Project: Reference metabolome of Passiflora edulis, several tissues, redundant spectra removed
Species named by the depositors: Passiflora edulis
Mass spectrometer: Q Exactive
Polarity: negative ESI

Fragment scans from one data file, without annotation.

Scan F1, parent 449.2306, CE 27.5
{"peakList": [[59.013,3],[78.958,56],[96.968,7],[152.995,100],[153.998,2],[171.006,5],[449.231,13]]}

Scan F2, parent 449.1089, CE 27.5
{"peakList": [[59.012,29],[65.002,15],[71.012,5],[75.007,5],[83.013,8],[85.028,4],[89.023,4],[101.023,3],[107.013,20],[117.033,3],[123.044,7],[124.016,3],[125.023,27],[149.024,3],[150.031,15],[151.003,100],[151.039,18],[152.011,12],[175.039,3],[177.019,4],[178.998,16],[199.040,3],[285.040,48],[286.043,5],[297.099,4],[303.051,19],[389.219,3],[449.106,11]]}

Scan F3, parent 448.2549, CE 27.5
{"peakList": [[59.013,7],[61.987,100],[78.958,50],[96.968,4],[99.924,2],[116.927,5],[133.028,2],[152.995,48],[153.998,5],[285.038,2],[286.044,3],[298.045,3],[299.051,2],[300.059,3],[327.049,4],[328.054,11],[358.065,8]]}

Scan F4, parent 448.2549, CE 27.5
{"peakList": [[59.013,7],[61.987,100],[78.958,68],[96.968,3],[116.927,3],[150.979,2],[152.995,91],[153.998,5],[171.006,4],[300.061,2],[327.051,2],[328.054,8],[358.065,6]]}

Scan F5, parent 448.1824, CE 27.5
{"peakList": [[59.012,86],[60.016,5],[61.987,100],[71.013,8],[85.028,3],[89.023,6],[101.023,5],[113.023,3],[119.034,3],[125.023,3],[155.107,7],[161.044,4],[179.054,2],[199.097,4],[259.060,2],[269.044,2],[287.054,2],[361.147,3],[389.218,3],[448.184,5]]}

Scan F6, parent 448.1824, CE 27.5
{"peakList": [[59.012,86],[60.016,5],[61.987,100],[71.013,8],[85.028,3],[89.023,6],[101.023,5],[113.023,3],[119.034,3],[125.023,3],[155.107,7],[161.044,4],[179.054,2],[199.097,4],[259.060,2],[269.044,2],[287.054,2],[361.147,3],[389.218,3],[448.184,5]]}

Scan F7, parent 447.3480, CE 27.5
{"peakList": [[59.012,5],[121.065,7],[136.052,5],[145.029,6],[149.060,100],[150.063,5],[231.066,4],[241.051,2],[267.066,3],[309.113,31],[310.116,3],[327.050,3],[357.061,2],[432.323,3],[447.348,56]]}

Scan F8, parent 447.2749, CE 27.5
{"peakList": [[111.044,4],[151.039,8],[203.071,3],[207.065,5],[208.073,2],[209.081,2],[221.081,100],[222.087,11],[235.097,2],[279.233,2],[319.154,7],[378.205,4],[447.275,76]]}

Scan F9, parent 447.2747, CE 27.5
{"peakList": [[59.012,2],[78.958,11],[110.984,8],[111.044,4],[151.039,7],[152.995,3],[167.010,9],[185.021,2],[203.071,4],[207.066,5],[208.073,5],[209.081,2],[221.081,100],[222.086,9],[235.098,3],[279.233,66],[280.236,7],[319.155,12],[327.050,2],[378.205,4],[447.276,94]]}

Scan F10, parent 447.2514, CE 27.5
{"peakList": [[59.012,5],[78.958,12],[110.984,8],[167.011,9],[185.021,3],[279.233,100],[280.236,12],[327.050,4],[357.062,2],[447.251,13]]}

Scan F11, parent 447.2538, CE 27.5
{"peakList": [[59.013,7],[79.018,2],[119.049,2],[121.065,8],[136.052,5],[145.029,16],[149.060,100],[150.063,4],[157.065,2],[163.075,4],[187.076,4],[231.066,7],[241.050,4],[242.058,2],[255.067,3],[267.066,7],[297.040,2],[309.113,65],[310.117,7],[327.052,5],[357.061,4],[432.323,4],[447.254,52]]}

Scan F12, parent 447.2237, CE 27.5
{"peakList": [[59.013,100],[71.013,13],[85.028,4],[89.023,16],[101.023,8],[113.023,4],[119.034,6],[161.045,4],[179.055,8]]}

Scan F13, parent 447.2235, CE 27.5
{"peakList": [[59.012,100],[71.013,5],[89.023,3],[101.023,3],[161.045,3],[207.138,3]]}

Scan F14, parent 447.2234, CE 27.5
{"peakList": [[59.012,10],[71.013,4],[89.023,4],[101.023,5],[161.044,2],[183.138,7],[211.133,100],[212.137,7],[253.093,15],[327.050,2]]}

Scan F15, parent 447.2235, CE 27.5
{"peakList": [[59.013,13],[71.013,11],[73.028,3],[85.028,3],[89.023,8],[101.023,7],[113.023,3],[161.044,4],[183.138,7],[211.133,100],[212.137,7],[253.093,13],[327.050,2],[447.221,5]]}

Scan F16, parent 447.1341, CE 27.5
{"peakList": [[62.963,1],[70.986,1],[78.958,38],[96.969,2],[149.000,18],[152.995,1],[158.924,1],[179.011,3],[205.159,1],[417.124,1],[431.103,3],[447.134,100]]}

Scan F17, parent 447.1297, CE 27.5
{"peakList": [[59.013,8],[91.018,15],[108.021,20],[109.029,4],[123.008,6],[135.008,14],[137.023,4],[152.011,18],[243.066,100],[244.069,9],[327.052,4]]}

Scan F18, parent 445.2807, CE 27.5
{"peakList": [[59.012,100],[61.987,11],[71.013,4],[78.958,8],[89.023,3],[91.039,4],[92.099,2],[96.959,4],[118.960,3],[152.995,4],[161.828,3],[243.280,3],[311.223,14]]}

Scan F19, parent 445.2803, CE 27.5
{"peakList": [[59.012,100],[61.987,3],[91.039,5],[96.959,3],[211.133,2],[311.223,22],[312.226,3]]}

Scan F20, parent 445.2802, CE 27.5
{"peakList": [[59.013,100],[61.987,2],[71.013,2],[78.958,4],[89.023,3],[121.028,3],[152.995,8],[233.117,2],[293.210,3],[311.222,14],[312.226,2]]}

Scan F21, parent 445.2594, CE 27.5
{"peakList": [[57.033,2],[59.012,6],[78.958,4],[85.065,6],[110.984,1],[111.044,13],[111.080,17],[123.044,1],[139.075,1],[163.075,1],[165.055,2],[167.010,3],[191.107,2],[191.143,3],[193.122,2],[203.143,1],[207.065,2],[221.082,3],[235.097,30],[236.100,3],[261.186,3],[277.217,12],[343.228,3],[359.186,2],[369.206,2],[383.262,1],[401.268,2],[445.259,100]]}

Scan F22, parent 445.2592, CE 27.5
{"peakList": [[59.013,6],[71.049,6],[85.065,6],[87.044,5],[109.028,3],[111.044,5],[125.023,9],[137.023,3],[137.096,4],[150.068,3],[151.075,3],[177.055,5],[179.071,14],[179.107,4],[195.066,100],[196.069,4],[197.117,5],[219.066,5],[219.139,3],[221.154,10],[247.134,24],[248.139,4],[265.144,93],[266.148,8],[333.207,4],[357.207,4],[427.249,10],[445.259,79]]}

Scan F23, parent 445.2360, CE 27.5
{"peakList": [[59.012,9],[78.958,21],[110.984,10],[167.011,17],[185.021,3],[277.217,100],[278.221,10],[445.235,17]]}

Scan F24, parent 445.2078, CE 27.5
{"peakList": [[59.012,100],[69.980,2],[71.013,19],[83.049,2],[85.028,3],[89.023,30],[101.023,8],[113.023,8],[119.034,9],[143.034,3],[161.045,4],[179.055,16]]}

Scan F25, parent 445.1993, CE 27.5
{"peakList": [[59.013,100],[61.987,5],[78.958,6],[96.959,2],[149.000,6],[167.070,4],[205.160,6],[233.117,4],[269.046,2],[311.224,2],[313.036,3],[355.168,21],[356.172,2],[385.178,13]]}

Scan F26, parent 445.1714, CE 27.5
{"peakList": [[59.013,94],[71.013,51],[72.992,8],[73.028,34],[85.028,23],[87.007,16],[89.023,28],[101.023,54],[103.039,21],[107.049,5],[113.023,10],[115.039,6],[119.034,18],[119.049,44],[120.135,5],[124.829,5],[125.023,6],[131.034,14],[143.034,20],[163.060,44],[205.071,38],[299.114,14],[445.172,100]]}

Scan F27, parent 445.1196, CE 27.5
{"peakList": [[59.012,43],[71.013,3],[75.007,26],[89.023,3],[96.959,4],[103.002,100],[104.034,3],[151.025,5],[165.041,12],[283.069,2],[341.108,4]]}

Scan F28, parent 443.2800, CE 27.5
{"peakList": [[123.044,3],[125.060,4],[151.039,10],[179.034,3],[180.042,11],[207.102,2],[217.086,5],[222.089,2],[235.097,100],[236.104,25],[247.097,4],[249.113,5],[374.210,3],[443.280,77]]}

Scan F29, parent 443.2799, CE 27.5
{"peakList": [[123.044,2],[125.060,4],[151.039,15],[177.019,3],[179.034,3],[180.042,16],[217.086,2],[222.089,2],[235.097,100],[236.104,26],[247.097,4],[249.113,5],[374.209,3],[443.280,78]]}

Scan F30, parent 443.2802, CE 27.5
{"peakList": [[57.033,1],[59.012,1],[69.033,2],[71.049,1],[83.049,1],[99.080,2],[101.060,1],[121.065,2],[123.044,2],[125.059,3],[127.075,3],[135.044,4],[136.052,2],[137.060,2],[137.096,15],[139.112,5],[203.143,1],[205.123,1],[221.118,1],[221.154,7],[257.154,1],[259.169,1],[275.165,4],[277.181,1],[315.232,1],[317.212,1],[359.222,2],[443.280,100]]}

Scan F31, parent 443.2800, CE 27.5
{"peakList": [[125.060,7],[151.039,8],[177.018,4],[217.086,4],[221.082,9],[235.097,100],[236.102,8],[262.087,2],[301.346,2],[305.140,8],[315.710,2],[374.210,7],[382.928,2],[443.280,72]]}

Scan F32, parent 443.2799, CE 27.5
{"peakList": [[125.060,5],[151.039,9],[179.034,2],[180.042,8],[207.101,2],[217.086,3],[221.081,6],[222.089,3],[235.097,100],[236.104,31],[247.097,5],[249.112,6],[443.280,81]]}

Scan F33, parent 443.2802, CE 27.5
{"peakList": [[125.060,4],[151.039,9],[179.034,3],[180.042,15],[221.081,2],[222.089,2],[235.097,99],[236.104,29],[247.098,4],[249.112,7],[443.280,100]]}

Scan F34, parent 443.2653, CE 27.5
{"peakList": [[59.013,21],[71.012,7],[87.007,21],[89.023,6],[111.080,7],[129.091,33],[143.107,17],[147.029,7],[155.107,6],[165.128,63],[183.138,11],[213.149,14],[223.133,5],[227.128,14],[241.144,41],[253.144,15],[259.134,13],[277.144,18],[295.228,100],[296.231,12],[317.212,15],[325.254,12],[333.207,6],[335.223,52],[336.226,5],[347.221,15],[353.233,17],[425.269,6]]}

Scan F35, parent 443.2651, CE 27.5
{"peakList": [[59.012,100],[61.987,8],[78.958,3],[285.056,3],[291.196,6],[309.207,7]]}

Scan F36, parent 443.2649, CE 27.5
{"peakList": [[59.012,100],[291.197,2],[309.207,4]]}

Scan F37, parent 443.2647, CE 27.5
{"peakList": [[59.013,100],[61.987,4],[69.997,10],[73.028,2],[96.959,2],[209.118,3],[335.706,2],[341.109,2],[399.289,5],[437.922,2]]}

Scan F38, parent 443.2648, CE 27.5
{"peakList": [[59.013,100],[91.039,3],[111.081,2],[197.117,7],[291.196,5],[295.228,5],[309.207,10],[335.223,4],[353.235,2]]}

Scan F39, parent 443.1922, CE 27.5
{"peakList": [[55.018,2],[57.033,2],[58.005,1],[59.013,33],[71.013,28],[72.992,2],[73.028,3],[83.013,4],[85.028,9],[87.007,1],[89.023,15],[95.013,2],[99.008,2],[101.023,17],[111.044,1],[113.023,9],[119.034,7],[123.080,1],[131.033,1],[161.044,1],[171.116,1],[189.128,2],[237.148,1],[443.192,100]]}

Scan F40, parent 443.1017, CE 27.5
{"peakList": [[56.979,19],[59.012,3],[71.012,2],[82.995,2],[89.038,9],[109.028,4],[123.026,37],[147.026,3],[149.042,64],[150.046,4],[167.016,7],[193.032,100],[194.035,6],[249.063,2],[361.187,3],[383.169,4],[443.101,2]]}

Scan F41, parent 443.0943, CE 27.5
{"peakList": [[59.013,26],[61.987,100],[68.013,3],[71.013,3],[101.023,3],[105.045,2],[110.023,2],[113.023,2],[147.044,5],[161.045,4],[203.055,3],[230.067,7]]}

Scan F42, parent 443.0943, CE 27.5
{"peakList": [[59.013,48],[61.987,100],[68.013,4],[71.012,18],[73.028,5],[83.013,3],[85.028,5],[89.023,8],[97.028,2],[99.008,2],[101.023,11],[113.023,4],[119.034,6],[133.028,2],[135.044,12],[147.044,3],[149.042,5],[161.045,4],[188.055,2],[193.032,5],[203.055,3],[230.066,8],[443.098,7]]}

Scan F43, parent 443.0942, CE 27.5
{"peakList": [[59.013,27],[61.987,100],[68.013,4],[71.013,8],[85.028,4],[110.023,3],[113.023,2],[147.043,4],[161.045,3],[177.056,3],[203.056,4],[205.766,3],[230.066,12],[259.109,2],[276.088,3],[307.018,2],[353.066,2]]}

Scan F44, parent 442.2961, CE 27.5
{"peakList": [[58.028,6],[72.008,5],[74.024,2],[93.033,6],[106.041,2],[107.049,12],[119.049,20],[136.075,2],[163.039,22],[180.066,78],[181.069,4],[398.307,9],[442.296,100]]}

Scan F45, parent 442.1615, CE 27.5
{"peakList": [[59.012,6],[61.987,8],[71.012,3],[85.028,6],[111.007,2],[167.061,40],[168.064,2],[181.076,3],[195.055,3],[197.071,5],[209.071,29],[268.072,3],[278.130,3],[280.144,9],[292.145,4],[308.141,3],[310.156,21],[320.140,42],[321.143,5],[338.151,11],[362.151,3],[382.141,100],[383.144,12],[394.141,2],[406.142,3]]}

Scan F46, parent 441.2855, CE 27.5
{"peakList": [[59.013,29],[61.987,4],[71.013,22],[73.028,7],[75.007,10],[85.028,8],[89.023,7],[101.023,10],[108.038,3],[113.023,11],[223.259,3],[254.217,4],[275.236,5],[279.233,100],[280.236,11],[284.717,4],[293.249,26],[294.251,5],[303.232,4],[321.243,14],[333.243,20],[383.291,10]]}

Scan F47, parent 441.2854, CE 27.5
{"peakList": [[59.013,25],[71.012,23],[73.028,8],[75.008,4],[83.013,3],[85.028,5],[89.023,6],[95.012,2],[101.023,9],[113.023,15],[263.238,3],[275.238,4],[279.233,100],[280.237,11],[293.249,37],[294.252,3],[303.232,5],[305.249,2],[321.243,14],[333.242,13],[351.254,5]]}

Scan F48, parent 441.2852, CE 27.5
{"peakList": [[59.013,2],[81.034,2],[85.028,2],[96.959,2],[131.034,3],[161.045,18],[163.076,8],[279.233,100],[280.236,11],[407.177,2]]}

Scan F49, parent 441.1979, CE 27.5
{"peakList": [[55.018,3],[57.033,4],[59.012,84],[71.013,48],[72.992,5],[73.028,20],[75.008,3],[83.013,15],[85.028,22],[89.023,8],[95.012,4],[97.028,3],[99.007,9],[101.023,53],[111.008,3],[113.023,18],[119.034,3],[125.024,3],[133.065,5],[143.034,3],[145.029,3],[159.030,5],[161.045,18],[235.118,92],[236.123,5],[381.177,100],[382.181,13],[441.192,11]]}

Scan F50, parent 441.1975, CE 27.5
{"peakList": [[55.017,4],[59.012,79],[61.987,5],[71.012,42],[72.992,4],[73.028,17],[75.007,4],[83.012,13],[83.049,6],[85.028,26],[87.008,6],[89.023,9],[99.007,5],[101.023,52],[113.023,22],[125.023,11],[127.039,4],[135.081,4],[161.045,16],[163.038,8],[202.099,15],[217.123,20],[235.118,94],[236.121,7],[264.977,4],[381.176,100],[381.223,6],[382.180,9]]}

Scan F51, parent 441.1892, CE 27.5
{"peakList": [[59.012,10],[71.012,4],[78.958,20],[85.028,7],[96.968,2],[101.023,3],[152.995,34],[171.005,2],[183.138,21],[195.138,19],[213.149,100],[214.152,7],[223.046,4],[227.032,4],[441.189,63]]}
